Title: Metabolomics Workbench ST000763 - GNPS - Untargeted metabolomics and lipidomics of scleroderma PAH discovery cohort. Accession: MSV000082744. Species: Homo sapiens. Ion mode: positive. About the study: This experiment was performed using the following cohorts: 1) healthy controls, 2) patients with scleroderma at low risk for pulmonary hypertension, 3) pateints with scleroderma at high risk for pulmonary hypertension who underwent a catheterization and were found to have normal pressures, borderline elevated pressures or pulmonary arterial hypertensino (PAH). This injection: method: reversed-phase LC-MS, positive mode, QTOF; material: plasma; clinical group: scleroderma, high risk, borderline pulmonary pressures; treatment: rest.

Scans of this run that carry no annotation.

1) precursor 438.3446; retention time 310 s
{88.1142, 30%}
{89.0615, 14%}
{89.1146, 13%}
{133.0876, 19%}
{149.0227, 41%}
{150.0265, 38%}
{167.0333, 18%}
{195.1225, 13%}
{239.1502, 100%}
{253.1291, 14%}
{351.2373, 12%}
{379.3115, 14%}
{392.2913, 26%}
{393.2856, 48%}
{393.3055, 16%}
{397.2887, 18%}
{421.3333, 21%}
{421.3585, 100%}

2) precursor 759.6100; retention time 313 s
{184.0729, 25%}
{701.5576, 100%}
{759.6084, 20%}

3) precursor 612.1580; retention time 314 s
{207.0341, 17%}
{223.0626, 25%}
{265.0288, 3%}
{266.9995, 7%}
{281.0499, 100%}
{297.0830, 64%}
{299.0606, 16%}
{355.0695, 75%}
{357.0627, 2%}
{371.0970, 8%}
{371.1210, 2%}
{373.0755, 6%}
{456.9991, 2%}
{595.1439, 33%}
{612.1624, 85%}

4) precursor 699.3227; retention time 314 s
{184.0728, 100%}
{639.1683, 94%}
{640.4344, 36%}
{682.3911, 51%}
{682.4205, 60%}
{697.5285, 9%}

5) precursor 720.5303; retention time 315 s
{100.1119, 1%}
{184.0733, 3%}
{262.2531, 1%}
{280.2637, 1%}
{313.1452, 1%}
{346.0161, 1%}
{444.2188, 1%}
{461.7916, 1%}
{500.4812, 6%}
{501.4935, 1%}
{518.4929, 6%}
{621.3439, 20%}
{628.9786, 1%}
{680.4293, 2%}
{690.9953, 5%}
{691.4980, 1%}
{718.2482, 1%}
{720.5332, 100%}

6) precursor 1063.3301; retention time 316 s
{184.0737, 15%}
{540.4780, 4%}
{664.4561, 2%}
{664.4742, 11%}
{665.4887, 10%}
{701.5612, 81%}
{702.5632, 44%}
{703.5635, 2%}
{723.5410, 72%}
{724.5496, 28%}
{725.5350, 8%}
{804.5704, 3%}
{1063.3199, 100%}

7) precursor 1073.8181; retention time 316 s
{540.4738, 4%}
{664.4716, 15%}
{723.5408, 100%}
{724.5490, 9%}
{1073.8164, 66%}

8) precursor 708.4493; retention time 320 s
{88.1127, 12%}
{525.5027, 1%}
{621.3463, 11%}
{649.4948, 1%}
{708.4462, 100%}

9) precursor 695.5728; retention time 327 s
{482.4931, 7%}
{488.4725, 6%}
{488.5022, 2%}
{506.4990, 7%}
{512.5010, 50%}
{580.5375, 76%}
{636.4933, 100%}

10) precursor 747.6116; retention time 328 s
{184.0730, 31%}
{689.5582, 100%}
{747.6047, 55%}

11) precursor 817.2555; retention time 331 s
{179.1063, 4%}
{184.0729, 10%}
{219.1735, 8%}
{470.2262, 2%}
{730.5363, 100%}
{800.5199, 7%}
{817.2537, 9%}

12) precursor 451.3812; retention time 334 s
{59.0633, 34%}
{60.0663, 7%}
{60.0829, 7%}
{102.1284, 6%}
{151.0747, 7%}
{165.0890, 9%}
{177.0925, 7%}
{293.2107, 4%}
{352.3574, 100%}
{367.1975, 4%}
{368.2108, 4%}
{373.3157, 7%}
{391.3212, 10%}
{392.2849, 5%}
{393.2404, 4%}
{409.3308, 24%}
{421.7569, 5%}
{433.3983, 5%}

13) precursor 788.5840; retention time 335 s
{184.0730, 17%}
{701.5684, 3%}
{730.5355, 100%}
{788.5930, 40%}

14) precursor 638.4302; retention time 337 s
{88.1136, 14%}
{223.0508, 3%}
{271.2046, 2%}
{279.1138, 3%}
{335.1757, 5%}
{453.1208, 5%}
{509.1846, 25%}
{565.2466, 17%}
{621.3103, 100%}
{638.4344, 62%}

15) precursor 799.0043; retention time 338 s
{149.0266, 38%}
{167.0322, 17%}
{184.0716, 71%}
{279.1608, 7%}
{391.2774, 47%}
{391.2869, 97%}
{778.5294, 100%}
{794.5463, 25%}

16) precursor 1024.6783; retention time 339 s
{264.2694, 5%}
{282.2810, 2%}
{490.4951, 1%}
{502.4936, 5%}
{520.5062, 42%}
{538.5187, 11%}
{682.5572, 6%}
{700.5690, 4%}
{756.5381, 1%}
{778.5219, 1%}
{844.6076, 7%}
{862.6296, 7%}
{1006.6602, 55%}
{1024.6702, 100%}

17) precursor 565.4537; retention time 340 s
{59.0632, 24%}
{289.2132, 2%}
{429.3657, 28%}
{487.4289, 9%}
{489.3935, 84%}
{547.4482, 3%}
{547.5245, 4%}
{565.4601, 100%}

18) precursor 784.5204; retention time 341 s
{184.0735, 74%}
{185.0760, 6%}
{186.0795, 6%}
{219.1740, 100%}
{604.3033, 3%}
{625.5186, 5%}
{725.4844, 4%}
{726.5645, 6%}
{766.5477, 4%}
{780.5485, 4%}

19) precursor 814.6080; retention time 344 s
{184.0728, 12%}
{755.4563, 2%}
{756.5504, 100%}
{814.6005, 25%}

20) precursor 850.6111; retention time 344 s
{184.0730, 11%}
{792.5467, 100%}
{850.6025, 33%}

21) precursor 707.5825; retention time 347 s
{184.0732, 18%}
{185.0761, 10%}
{186.0782, 13%}
{187.0800, 3%}
{188.0831, 1%}
{689.5835, 1%}
{704.5800, 1%}
{707.5849, 100%}

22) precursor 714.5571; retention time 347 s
{184.0729, 31%}
{520.5087, 3%}
{542.4908, 19%}
{573.4867, 10%}
{666.4791, 32%}
{703.5722, 100%}
{704.5735, 9%}
{714.5547, 27%}

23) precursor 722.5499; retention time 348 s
{184.0720, 1%}
{264.2698, 1%}
{280.2636, 1%}
{346.0095, 1%}
{462.7968, 2%}
{502.4989, 6%}
{520.5069, 8%}
{521.5068, 1%}
{682.4462, 2%}
{693.0087, 7%}
{693.5087, 1%}
{703.5742, 1%}
{720.2305, 1%}
{722.5474, 100%}

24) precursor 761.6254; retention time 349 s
{184.0731, 23%}
{703.5742, 100%}
{761.6227, 19%}

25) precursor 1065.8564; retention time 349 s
{184.0715, 15%}
{542.4819, 3%}
{666.4797, 9%}
{703.5708, 100%}
{704.5685, 6%}
{704.5940, 2%}
{725.5545, 76%}
{726.5513, 4%}
{782.5669, 2%}
{1065.8428, 59%}

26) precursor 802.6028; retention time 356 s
{184.0730, 31%}
{219.1744, 68%}
{220.1774, 30%}
{597.4865, 3%}
{603.5279, 5%}
{619.4672, 52%}
{729.4695, 4%}
{743.4577, 56%}
{744.5526, 100%}
{785.5276, 14%}

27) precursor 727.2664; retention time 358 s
{146.9826, 3%}
{184.0741, 6%}
{300.2616, 2%}
{522.5195, 3%}
{542.4734, 3%}
{542.4937, 2%}
{543.4898, 9%}
{544.5014, 51%}
{586.4902, 23%}
{666.4801, 2%}
{667.4888, 13%}
{668.4927, 100%}
{698.0255, 2%}
{703.5651, 7%}
{725.5549, 2%}

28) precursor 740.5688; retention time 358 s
{184.0719, 26%}
{557.5045, 10%}
{599.5009, 100%}
{680.5000, 2%}
{681.4996, 20%}
{729.5891, 3%}

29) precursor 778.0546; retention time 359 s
{184.0736, 8%}
{568.5088, 14%}
{595.4608, 10%}
{599.5139, 4%}
{603.5331, 7%}
{621.4808, 10%}
{627.5312, 7%}
{692.4970, 23%}
{719.4555, 14%}
{725.5665, 4%}
{726.5554, 5%}
{727.5704, 12%}
{739.5853, 3%}
{745.4511, 5%}
{745.4767, 6%}
{751.5728, 100%}
{752.5787, 13%}
{778.0438, 89%}

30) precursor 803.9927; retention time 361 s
{184.0731, 50%}
{185.0693, 4%}
{219.1743, 7%}
{413.2664, 4%}
{621.4980, 13%}
{745.4448, 4%}
{745.4988, 2%}
{769.4869, 3%}
{782.5256, 8%}
{782.5656, 61%}
{783.5667, 100%}
{784.5775, 51%}

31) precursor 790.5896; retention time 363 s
{184.0730, 32%}
{369.3501, 6%}
{604.5369, 2%}
{605.5399, 9%}
{649.5154, 17%}
{732.5522, 100%}
{756.5502, 4%}
{757.5537, 2%}

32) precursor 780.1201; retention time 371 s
{184.0731, 48%}
{185.0759, 6%}
{575.5044, 3%}
{597.4868, 12%}
{721.4745, 18%}
{758.5669, 65%}
{759.5707, 100%}
{760.5739, 54%}

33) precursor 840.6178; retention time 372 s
{184.0718, 11%}
{655.5560, 3%}
{780.5547, 2%}
{782.5649, 100%}

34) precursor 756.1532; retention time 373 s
{124.9982, 3%}
{184.0729, 100%}
{185.0750, 10%}
{753.5554, 7%}

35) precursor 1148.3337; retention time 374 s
{184.0726, 6%}
{597.4748, 2%}
{721.4724, 7%}
{758.5663, 75%}
{759.5722, 6%}
{780.5490, 100%}
{781.5494, 6%}
{1148.3339, 31%}

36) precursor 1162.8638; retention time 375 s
{184.0730, 11%}
{758.5671, 100%}
{759.5709, 52%}
{760.5767, 3%}
{780.5476, 2%}
{781.5516, 3%}
{782.5654, 5%}
{783.5710, 3%}
{784.5801, 5%}
{785.5853, 3%}
{808.5812, 51%}
{809.5851, 29%}

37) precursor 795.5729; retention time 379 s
{184.0726, 16%}
{601.5131, 2%}
{623.5007, 10%}
{747.4921, 12%}
{783.5656, 2%}
{784.5833, 100%}
{785.5870, 8%}
{786.5883, 4%}
{787.5966, 3%}
{795.5732, 36%}

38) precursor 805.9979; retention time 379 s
{146.9825, 3%}
{184.0738, 67%}
{185.0761, 5%}
{601.5200, 7%}
{623.5008, 28%}
{747.4897, 48%}
{747.5769, 5%}
{780.5588, 4%}
{784.5823, 72%}
{785.5879, 100%}
{786.5888, 44%}
{804.0009, 4%}

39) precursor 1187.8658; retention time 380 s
{184.0721, 8%}
{623.5013, 3%}
{747.4855, 7%}
{758.5629, 3%}
{782.5659, 4%}
{783.5742, 3%}
{784.5768, 92%}
{785.5869, 36%}
{786.6101, 3%}
{806.5627, 100%}
{807.5651, 52%}
{808.5805, 14%}
{809.5738, 4%}
{1187.8625, 79%}

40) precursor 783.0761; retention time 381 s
{124.9997, 3%}
{184.0732, 100%}
{185.0757, 6%}
{758.5708, 4%}
{759.5705, 4%}
{780.5504, 5%}
{781.5537, 4%}
{783.0671, 3%}

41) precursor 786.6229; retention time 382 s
{86.0977, 2%}
{125.0000, 6%}
{184.0733, 100%}
{185.0762, 55%}
{186.0780, 29%}
{784.0807, 12%}

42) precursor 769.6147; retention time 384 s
{184.0736, 2%}
{579.5347, 12%}
{580.5377, 100%}
{628.5273, 2%}
{752.5524, 9%}

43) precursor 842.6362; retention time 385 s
{184.0734, 11%}
{784.5838, 100%}
{842.6367, 22%}

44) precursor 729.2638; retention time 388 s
{184.0739, 100%}
{718.5692, 7%}

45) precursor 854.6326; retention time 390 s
{184.0722, 13%}
{766.5736, 2%}
{767.5768, 22%}
{796.5823, 100%}
{854.6342, 35%}

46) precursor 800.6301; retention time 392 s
{184.0733, 19%}
{742.5714, 100%}
{768.5878, 3%}
{772.5828, 4%}
{773.5863, 4%}
{790.5680, 2%}

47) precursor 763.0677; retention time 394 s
{125.0003, 4%}
{184.0737, 100%}
{185.0766, 31%}
{186.0780, 14%}

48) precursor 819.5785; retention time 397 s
{184.0733, 44%}
{185.0765, 6%}
{760.5836, 12%}
{761.5871, 100%}

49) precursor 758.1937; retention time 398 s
{124.9988, 3%}
{184.0730, 100%}
{185.0761, 10%}
{740.6137, 3%}

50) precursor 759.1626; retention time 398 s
{125.0001, 3%}
{184.0730, 100%}
{185.0767, 18%}
{186.0779, 3%}
{741.6197, 2%}

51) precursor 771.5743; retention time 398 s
{184.0734, 100%}
{185.0764, 17%}
{577.5228, 3%}
{599.5016, 7%}
{723.4954, 10%}
{760.5846, 75%}
{761.5884, 5%}
{769.1423, 3%}

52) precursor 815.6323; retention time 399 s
{184.0734, 14%}
{185.0780, 1%}
{630.5534, 4%}
{756.5132, 2%}
{757.6089, 3%}
{757.6369, 2%}
{758.5535, 1%}
{758.5757, 3%}
{759.5685, 34%}
{760.5882, 1%}
{761.5862, 1%}
{794.5884, 3%}
{797.6306, 1%}
{815.6356, 100%}

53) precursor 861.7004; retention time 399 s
{184.0728, 20%}
{760.5829, 100%}
{761.5823, 15%}
{762.5854, 5%}

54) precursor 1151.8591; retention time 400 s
{184.0728, 10%}
{599.4971, 3%}
{723.4884, 6%}
{724.4885, 2%}
{760.5834, 90%}
{761.5876, 50%}
{782.5638, 100%}
{783.5673, 51%}
{784.5647, 3%}
{1151.8597, 70%}

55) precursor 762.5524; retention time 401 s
{124.9995, 4%}
{184.0729, 100%}
{185.0758, 48%}
{186.0775, 22%}
{378.2765, 2%}
{385.2731, 5%}
{760.1552, 7%}

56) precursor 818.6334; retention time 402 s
{184.0731, 45%}
{760.5835, 100%}
{786.5975, 3%}

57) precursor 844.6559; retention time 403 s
{184.0732, 13%}
{786.5989, 100%}

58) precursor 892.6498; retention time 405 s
{184.0740, 10%}
{506.3528, 3%}
{526.3094, 2%}
{526.3393, 3%}
{627.5366, 3%}
{761.6091, 3%}
{794.5857, 8%}
{794.6774, 5%}
{810.5627, 3%}
{810.5977, 5%}
{812.6770, 6%}
{832.5250, 3%}
{832.5801, 4%}
{834.5984, 100%}
{875.5898, 2%}
{892.6571, 33%}

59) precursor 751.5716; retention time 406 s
{203.1790, 6%}
{269.2283, 4%}
{270.2269, 3%}
{292.2986, 3%}
{305.2840, 3%}
{306.2878, 4%}
{361.2732, 75%}
{362.2769, 100%}
{364.2608, 3%}
{387.2914, 5%}
{388.2932, 5%}
{390.2751, 63%}
{391.2791, 53%}
{484.2838, 7%}
{485.2848, 12%}
{609.5242, 6%}
{610.5280, 76%}
{733.5392, 13%}

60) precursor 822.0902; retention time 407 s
{125.0022, 3%}
{184.0725, 68%}
{185.0750, 8%}
{196.0758, 4%}
{524.3793, 3%}
{526.3314, 5%}
{649.5147, 17%}
{650.5280, 11%}
{773.5170, 20%}
{774.5175, 15%}
{775.5263, 2%}
{809.5895, 3%}
{810.6006, 100%}
{811.5947, 78%}
{812.5970, 5%}
{822.0853, 31%}

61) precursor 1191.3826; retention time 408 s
{184.0730, 6%}
{786.5993, 100%}
{787.6017, 16%}
{788.6078, 3%}
{808.5806, 15%}
{809.5845, 14%}
{810.5970, 55%}
{811.5986, 3%}
{1191.3802, 13%}

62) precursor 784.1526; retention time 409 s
{184.0728, 100%}
{185.0768, 6%}

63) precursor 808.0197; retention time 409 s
{184.0721, 49%}
{185.0746, 5%}
{603.5362, 3%}
{625.5118, 11%}
{749.5067, 12%}
{786.5960, 76%}
{787.6003, 100%}
{788.6059, 48%}

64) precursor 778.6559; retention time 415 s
{184.0734, 15%}
{637.5543, 17%}
{720.5894, 100%}

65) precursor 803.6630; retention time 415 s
{184.0734, 25%}
{185.0779, 2%}
{413.2658, 4%}
{743.5728, 3%}
{744.5881, 6%}
{745.5917, 78%}
{774.6020, 2%}
{796.5917, 2%}
{803.6574, 100%}

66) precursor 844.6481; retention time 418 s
{184.0735, 13%}
{786.6013, 100%}

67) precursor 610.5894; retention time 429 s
{59.0630, 12%}
{264.2776, 1%}
{310.2480, 1%}
{312.2656, 2%}
{313.2608, 2%}
{338.2778, 3%}
{339.2783, 2%}
{355.0681, 1%}
{369.3517, 5%}
{534.5046, 3%}
{552.5289, 1%}
{574.5609, 1%}
{575.4894, 14%}
{592.5660, 3%}
{593.5078, 2%}
{610.5875, 100%}

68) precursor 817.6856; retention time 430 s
{184.0735, 66%}
{465.3425, 14%}
{634.6055, 3%}
{758.5204, 9%}
{758.6042, 6%}
{759.6337, 100%}
{761.5824, 4%}
{788.6200, 2%}
{799.6747, 7%}

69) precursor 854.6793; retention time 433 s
{184.0729, 11%}
{753.5636, 5%}
{796.6191, 100%}
{854.6739, 27%}

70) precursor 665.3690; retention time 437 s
{159.0803, 6%}
{177.0914, 4%}
{215.1424, 15%}
{241.0608, 5%}
{259.0736, 6%}
{271.2065, 8%}
{279.1141, 7%}
{297.1236, 5%}
{335.1758, 6%}
{361.0942, 7%}
{417.1581, 5%}
{485.2776, 4%}
{511.2001, 15%}
{549.2519, 4%}
{567.2612, 62%}
{605.3146, 43%}
{623.3243, 100%}
{665.3697, 42%}

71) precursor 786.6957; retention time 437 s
{86.0977, 2%}
{124.9999, 5%}
{184.0727, 100%}
{185.0757, 39%}
{768.6435, 15%}
{784.1426, 7%}

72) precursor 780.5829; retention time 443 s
{184.0737, 2%}
{337.2780, 2%}
{418.3094, 1%}
{444.3243, 1%}
{575.5031, 1%}
{597.4876, 3%}
{597.6046, 1%}
{639.5693, 29%}
{720.5876, 1%}
{721.4760, 4%}
{721.5864, 2%}
{721.6186, 1%}
{778.0876, 1%}
{780.5759, 100%}

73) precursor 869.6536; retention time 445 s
{184.0729, 13%}
{782.5632, 5%}
{810.5821, 3%}
{811.6498, 100%}
{813.6232, 5%}
{869.6525, 48%}

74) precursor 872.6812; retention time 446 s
{184.0732, 12%}
{814.6291, 100%}
